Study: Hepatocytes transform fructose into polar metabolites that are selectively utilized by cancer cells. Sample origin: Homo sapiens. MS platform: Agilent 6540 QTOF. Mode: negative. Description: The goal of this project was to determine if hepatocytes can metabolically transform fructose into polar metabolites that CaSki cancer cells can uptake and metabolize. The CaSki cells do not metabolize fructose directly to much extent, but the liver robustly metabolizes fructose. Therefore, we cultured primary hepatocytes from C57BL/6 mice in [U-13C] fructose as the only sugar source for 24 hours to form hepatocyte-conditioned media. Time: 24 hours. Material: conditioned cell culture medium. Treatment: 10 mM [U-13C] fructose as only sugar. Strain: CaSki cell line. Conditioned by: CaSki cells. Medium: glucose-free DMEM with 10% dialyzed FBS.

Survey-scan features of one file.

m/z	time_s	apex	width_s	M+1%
324.977	1213	1.3e3	7	-
895.375	1213	1.1e3	30	-
950.697	1213	1.1e3	51	46
330.905	1213	1.0e3	30	-
186.972	1213	7.7e2	9	-
314.908	1213	7.6e2	4	-
864.720	1213	7.2e2	11	-
218.923	1213	6.7e2	22	-
494.972	1213	6.0e2	24	-
1213.281	1214	6.9e2	20	-
99.044	1214	6.8e2	34	-
979.678	1214	5.4e2	7	-
190.948	1215	2.0e3	23	-
909.043	1215	7.1e2	33	-
350.869	1215	6.4e2	31	-
873.392	1216	1.2e3	6	-
1311.561	1216	6.7e2	7	-
860.056	1217	1.3e3	24	-
1089.654	1217	1.0e3	30	-
112.988	1218	1.1e3	63	-
204.915	1218	6.9e2	11	-
123.998	1219	1.8e3	26	-
897.712	1219	1.3e3	43	-
873.379	1219	1.2e3	6	-
979.341	1219	1.1e3	13	-
143.035	1219	1.0e3	13	-
461.901	1219	8.0e2	23	-
277.932	1220	9.3e2	15	-
196.871	1220	8.8e2	50	-
490.971	1220	7.9e2	6	-
860.382	1220	5.7e2	13	-
772.261	1220	5.5e2	7	-
324.980	1221	1.3e3	32	-
368.383	1221	1.1e3	4	-
754.097	1221	7.7e2	11	-
417.843	1221	6.6e2	10	-
1222.610	1221	6.0e2	5	-
430.852	1221	5.8e2	4	-
984.172	1221	5.5e2	10	-
256.242	1222	1.0e3	13	-
